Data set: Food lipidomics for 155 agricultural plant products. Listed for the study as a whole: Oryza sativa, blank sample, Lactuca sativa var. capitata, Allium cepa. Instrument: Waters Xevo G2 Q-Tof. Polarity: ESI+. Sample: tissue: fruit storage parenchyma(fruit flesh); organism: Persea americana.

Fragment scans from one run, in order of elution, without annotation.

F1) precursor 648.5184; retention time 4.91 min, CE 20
strong (>30%): 353.2712 377.2660 571.4733
medium (5-30%): 121.1036 135.1175 261.2209 353.2540 354.2704 378.2726 572.4960

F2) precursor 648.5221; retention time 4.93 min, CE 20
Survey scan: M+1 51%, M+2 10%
strong (>30%): 121.0992 123.1031 261.2170 285.2087 353.2655 377.2652 571.4669
medium (5-30%): 123.1188 135.1183 379.2854

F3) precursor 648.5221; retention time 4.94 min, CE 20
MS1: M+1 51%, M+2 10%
strong (>30%): 109.0982 353.2645 377.2641 378.2575
medium (5-30%): 113.0641 121.0987 261.2325 353.2536 355.2900 631.4880

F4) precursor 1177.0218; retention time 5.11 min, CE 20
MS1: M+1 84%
strong (>30%): 311.2567 339.2913 549.4843 575.4979 610.5374
medium (5-30%): 313.2690 339.2737 340.2934 550.4760 576.4930

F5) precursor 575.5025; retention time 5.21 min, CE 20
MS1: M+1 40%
strong (>30%): 575.4968
medium (5-30%): 109.1083 121.0988 123.1142 123.1197 135.1220 137.1306
weak (<5%): 111.1228 123.1042 321.2865

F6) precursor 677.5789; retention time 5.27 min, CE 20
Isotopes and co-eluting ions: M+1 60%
strong (>30%): 377.2184 379.2834 379.2953 380.2888
medium (5-30%): 107.0820 135.1156 263.2390 295.2460 599.5136 600.5170

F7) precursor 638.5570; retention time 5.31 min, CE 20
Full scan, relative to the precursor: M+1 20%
strong (>30%): 337.2737 338.2755 339.2875 340.2917 602.5206 603.5215
medium (5-30%): 109.1023 121.1026 341.2968 601.5203

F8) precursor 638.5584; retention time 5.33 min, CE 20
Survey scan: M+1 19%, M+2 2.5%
strong (>30%): 337.2733 338.2743 339.2866 340.2915 602.5190
medium (5-30%): 109.1023 340.2450 601.5231 603.5148 603.5334

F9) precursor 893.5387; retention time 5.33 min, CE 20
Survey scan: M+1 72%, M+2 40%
strong (>30%): 555.2200 556.2236 614.2335 615.2390 616.2444 893.5375
medium (5-30%): 557.2107 583.2335 584.2258 617.2277

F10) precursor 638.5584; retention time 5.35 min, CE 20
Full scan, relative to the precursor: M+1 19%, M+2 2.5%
strong (>30%): 337.2731 339.2880 340.2968 602.5181
medium (5-30%): 109.0960 122.1088 338.2758 340.2800 601.5118 603.5245

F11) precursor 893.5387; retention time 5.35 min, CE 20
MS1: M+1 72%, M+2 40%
strong (>30%): 555.2243 556.2245 614.2385 615.2276 615.2578 616.2493 893.5286
medium (5-30%): 557.2243 583.2053 617.2222

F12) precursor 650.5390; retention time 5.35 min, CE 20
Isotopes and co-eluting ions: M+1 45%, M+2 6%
strong (>30%): 161.1343 261.2139 355.2824 377.2524 377.2688
medium (5-30%): 121.1013 123.1161 355.2669 365.2678 573.4849

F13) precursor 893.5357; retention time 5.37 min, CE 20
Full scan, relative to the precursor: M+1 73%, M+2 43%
strong (>30%): 555.2189 556.2236 614.2358 615.2433 616.2530
medium (5-30%): 555.1650 583.2275 614.2084 615.2084 616.2074

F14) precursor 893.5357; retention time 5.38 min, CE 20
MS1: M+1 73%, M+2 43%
strong (>30%): 555.2225 556.2241 614.2378 615.2297 615.2539 616.2429
medium (5-30%): 557.2241 583.2226 584.2272 616.2059

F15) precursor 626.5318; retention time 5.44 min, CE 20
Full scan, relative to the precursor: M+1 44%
strong (>30%): 353.2662 355.2820 549.4839
medium (5-30%): 109.1015 237.2184 239.2377 354.2701 356.2877 550.4876
weak (<5%): 121.1034

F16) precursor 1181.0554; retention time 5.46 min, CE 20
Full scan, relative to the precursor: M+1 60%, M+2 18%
strong (>30%): 313.2723 339.2936 577.5178 612.5511
medium (5-30%): 314.2739 339.2794 551.4830 551.5105 578.5134 613.5566

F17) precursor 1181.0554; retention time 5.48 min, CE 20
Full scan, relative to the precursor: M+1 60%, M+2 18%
strong (>30%): 313.2709 339.2852 551.5053 577.5117 612.5553
medium (5-30%): 314.2796 340.2900 551.4792 552.5045 578.5250

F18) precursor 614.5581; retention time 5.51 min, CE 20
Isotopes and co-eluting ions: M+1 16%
strong (>30%): 313.2730 314.2766 339.2893 340.2920 578.5196 579.5219
medium (5-30%): 109.1017 315.2778 341.2953 577.5196

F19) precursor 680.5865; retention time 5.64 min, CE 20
strong (>30%): 379.2834 380.2869 381.2957 382.3016 602.5195
medium (5-30%): 109.1027 263.2366 380.2650 383.2995 601.5149

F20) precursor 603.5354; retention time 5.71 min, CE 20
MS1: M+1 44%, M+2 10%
strong (>30%): 121.1028 122.1079 131.0665 135.1199 137.1363 265.2581
medium (5-30%): 107.0851 177.1656 184.9365 318.9124

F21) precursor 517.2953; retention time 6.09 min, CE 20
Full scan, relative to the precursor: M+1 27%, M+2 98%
strong (>30%): 175.9759 177.9762 244.0426 246.0413 517.2886
medium (5-30%): 174.9466 178.9817 245.9993 313.0866
weak (<5%): 247.0470

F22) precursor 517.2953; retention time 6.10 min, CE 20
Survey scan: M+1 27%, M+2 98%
strong (>30%): 175.9789 177.9753 244.0386 246.0411
medium (5-30%): 107.0891 176.9707 243.0304 246.0281 312.1173 380.1578

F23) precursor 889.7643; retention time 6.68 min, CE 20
strong (>30%): 337.2720 575.5032 591.5008 593.5074 601.5137 602.5280 853.7119 854.7163 855.7404 856.7449

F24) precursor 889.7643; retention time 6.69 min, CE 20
strong (>30%): 311.2531 339.2916 591.5015 593.5247 601.5129 601.5389 602.5224 853.7180 855.7411 856.7416

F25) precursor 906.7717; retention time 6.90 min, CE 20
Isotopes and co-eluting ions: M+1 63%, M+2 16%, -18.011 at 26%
strong (>30%): 573.4908 574.4843 575.5071 576.5075 589.4727 601.5148 603.5310 617.5175 855.7335 906.7672

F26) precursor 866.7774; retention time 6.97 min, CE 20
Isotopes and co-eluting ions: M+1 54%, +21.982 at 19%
strong (>30%): 311.2584 339.2870 577.5206 578.5184 593.5128 831.7424 832.7587
medium (5-30%): 575.5075 576.5034 832.7219

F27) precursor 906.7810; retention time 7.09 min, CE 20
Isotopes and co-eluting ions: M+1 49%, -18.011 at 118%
strong (>30%): 313.2700 575.5023 577.5109 577.5356 578.5258 615.4946 616.4852
medium (5-30%): 261.2179 590.5043 602.5182

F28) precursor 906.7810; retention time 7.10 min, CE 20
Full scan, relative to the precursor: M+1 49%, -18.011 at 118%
strong (>30%): 151.9235 575.5013 577.5108 601.5122 615.4919
medium (5-30%): 261.2320 387.3759 591.5042 617.5339 811.4103

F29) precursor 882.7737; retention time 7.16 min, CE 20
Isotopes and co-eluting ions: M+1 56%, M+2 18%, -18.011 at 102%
strong (>30%): 239.2382 551.4927 551.5246 552.5135 575.5005 576.5046 591.5022 592.4990 882.7750
medium (5-30%): 591.4807

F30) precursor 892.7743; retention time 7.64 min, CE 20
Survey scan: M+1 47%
strong (>30%): 577.5143 593.5101 597.4824 619.5297 620.5269
medium (5-30%): 578.5241 578.5479 593.4886 594.5043 598.4872

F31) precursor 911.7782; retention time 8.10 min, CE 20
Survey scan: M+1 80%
strong (>30%): 100.1173 111.1085 571.4882 655.3805 911.7726
medium (5-30%): 108.0642 444.3975 553.3209 574.5381 600.5005

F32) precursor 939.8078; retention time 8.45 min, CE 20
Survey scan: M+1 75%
strong (>30%): 497.2668 599.5200 600.4828 603.5048 643.0026 768.7428 939.7979
medium (5-30%): 299.2231

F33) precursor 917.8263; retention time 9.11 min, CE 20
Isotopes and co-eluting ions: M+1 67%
strong (>30%): 917.8358
medium (5-30%): 146.9672 577.5305 603.5493 899.8175

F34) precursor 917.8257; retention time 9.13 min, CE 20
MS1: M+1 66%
strong (>30%): 577.5104 603.5292 619.6747 917.8169
medium (5-30%): 135.1221 197.1896 279.3005 571.3702 605.5679 883.6689

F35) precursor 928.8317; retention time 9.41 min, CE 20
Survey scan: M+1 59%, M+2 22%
strong (>30%): 263.2378 599.4975 599.5290 600.5060 629.5418 631.5602 632.5489 632.6111 657.5289 928.8245

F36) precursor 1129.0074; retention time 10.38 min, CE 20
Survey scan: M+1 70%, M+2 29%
strong (>30%): 575.5010 577.5233 601.5109 602.5242 603.5159 829.7088 829.7444 830.7279 833.7559 1128.9955

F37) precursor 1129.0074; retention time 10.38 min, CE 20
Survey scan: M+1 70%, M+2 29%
strong (>30%): 575.5020 576.5027 601.5155 603.5312 829.7206 830.7131 831.7401 1112.9084 1129.0070
medium (5-30%): 830.7515

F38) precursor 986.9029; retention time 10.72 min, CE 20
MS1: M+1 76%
strong (>30%): 601.5176 687.6210 689.6366 986.9017
medium (5-30%): 573.4969 602.5269 688.6255 690.6265 690.6508 715.6595

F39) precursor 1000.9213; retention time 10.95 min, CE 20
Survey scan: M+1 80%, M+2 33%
strong (>30%): 601.5179 602.5172 701.6371 702.6462 703.6445 703.6705 704.6524 1000.9157
medium (5-30%): 237.2056 984.9002
